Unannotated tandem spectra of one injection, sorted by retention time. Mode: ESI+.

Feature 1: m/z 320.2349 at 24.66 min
120.987	550
124.915	485
128.954	878
157.189	543
165.880	572
281.895	633
317.118	551
318.210	999

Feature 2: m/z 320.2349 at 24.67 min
228.967	124
250.221	140
261.300	135
263.151	337
264.100	189
265.198	141
267.084	106
276.720	147
292.255	172
302.297	999

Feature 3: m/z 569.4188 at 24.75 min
288.292	999
311.356	61
428.359	76
429.204	116
439.298	70
509.508	66
533.491	56
551.573	188
552.560	90
560.858	57

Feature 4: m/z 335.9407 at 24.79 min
194.222	92
206.143	278
207.204	93
219.266	252
220.183	432
291.206	94
305.288	136
306.380	150
318.324	999
319.244	355

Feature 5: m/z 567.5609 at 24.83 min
282.318	184
283.264	740
284.285	999
285.268	904
286.316	243
495.536	332
507.472	249
509.404	119
549.461	530
550.484	110

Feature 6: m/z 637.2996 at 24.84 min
393.086	70
525.180	260
581.242	999
637.305	250

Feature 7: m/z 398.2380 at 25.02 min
132.015	61
275.029	64
276.176	132
326.298	195
338.371	512
344.388	75
353.294	66
356.391	85
380.383	999
381.416	746

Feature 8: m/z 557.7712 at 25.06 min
313.156	308
411.380	239
425.170	190
483.392	204
501.070	239
522.520	202
523.519	233
539.569	711
540.477	999
541.438	304

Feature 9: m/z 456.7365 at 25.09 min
309.296	202
325.165	303
369.267	229
397.335	240
400.339	209
401.336	363
420.442	196
438.417	553
439.358	999
440.269	186

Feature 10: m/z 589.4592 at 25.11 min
447.799	127
448.729	682
449.397	999
454.232	241
454.991	306
501.518	59
529.412	117
531.493	56
571.562	230
572.550	91

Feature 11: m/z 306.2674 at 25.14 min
135.128	42
165.025	46
177.120	42
271.306	321
288.266	143
289.325	999

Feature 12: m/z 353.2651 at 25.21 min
103.025	999
109.128	129
137.137	159
151.154	121
175.154	507
267.111	494
285.127	240
308.280	176
337.417	945
339.239	137

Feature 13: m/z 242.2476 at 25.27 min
83.057	51
88.006	85
97.105	75
158.172	138
179.133	90
189.234	83
207.263	275
214.086	53
224.207	663
225.216	999

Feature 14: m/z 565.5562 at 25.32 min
282.323	537
283.290	999
284.289	552

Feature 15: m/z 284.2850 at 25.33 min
247.288	57
248.258	205
249.253	517
266.277	407
267.255	999

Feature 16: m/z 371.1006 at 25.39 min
116.968	54
149.045	64
195.036	312
266.999	619
281.051	101
285.009	999
299.063	56
310.310	137
355.070	863

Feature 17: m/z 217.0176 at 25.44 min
132.973	299
155.071	747
157.026	999
161.025	301
173.083	843
175.126	279
176.020	120
187.129	149
189.153	364
199.055	433

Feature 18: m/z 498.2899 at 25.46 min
213.234	79
217.018	999
218.961	76
233.283	87
283.296	72
327.304	85
338.027	192
365.019	251
366.021	555
397.410	77

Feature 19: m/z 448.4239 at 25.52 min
290.152	283
307.327	120
346.385	161
392.173	139
393.265	209
403.399	106
405.383	117
430.413	811
431.347	999
432.192	269

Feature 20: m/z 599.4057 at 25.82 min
219.174	876
220.178	999
221.181	410
344.201	106

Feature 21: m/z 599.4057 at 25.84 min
219.088	915
220.104	999
221.101	395
343.281	144
344.224	64
525.181	45
526.230	111
581.585	82
582.452	260

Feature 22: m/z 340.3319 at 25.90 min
80.983	90
180.072	75
266.331	144
273.244	122
282.271	87
284.323	73
295.304	82
304.320	65
322.265	999
323.317	123

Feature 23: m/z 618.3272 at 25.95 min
106.928	385
128.953	999
141.923	372
175.998	355
190.952	372
299.919	380
336.185	755
469.127	367
497.200	432
542.444	842

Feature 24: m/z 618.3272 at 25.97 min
336.208	320
341.145	239
350.155	295
533.115	667
541.812	302
560.520	419
562.096	269
599.773	283
600.544	999
601.519	341

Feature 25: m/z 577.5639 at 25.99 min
282.337	291
296.237	999
308.242	445
360.112	132
517.365	113
519.605	101
559.499	655
560.626	400
561.596	99
568.988	113

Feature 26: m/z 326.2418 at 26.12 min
88.059	93
251.077	127
281.342	47
298.361	325
308.327	999
309.259	152

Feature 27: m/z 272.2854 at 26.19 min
82.026	183
133.168	288
150.101	185
189.162	389
192.147	228
202.029	211
203.146	206
237.131	663
254.287	999
255.191	636

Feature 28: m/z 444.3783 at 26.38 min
177.065	59
311.307	999
312.200	49
326.349	42
381.369	43
384.382	55
426.377	181
427.396	189
429.309	83
436.323	53

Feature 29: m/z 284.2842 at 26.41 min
247.287	52
248.295	106
249.285	486
266.335	201
267.274	999

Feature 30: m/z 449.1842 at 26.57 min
117.010	417
147.021	278
165.031	129
179.046	77
213.008	116
243.018	741
294.315	999
295.318	306
361.097	110
417.159	163

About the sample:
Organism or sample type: Homo sapiens
Acquired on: LTQ Orbitrap Velos
Treatment: MERS-CoV delta4b mutant infection
Material: Calu-3 2B4 cells
Method: lipidomics, positive mode
Time: 18 hours
Dataset: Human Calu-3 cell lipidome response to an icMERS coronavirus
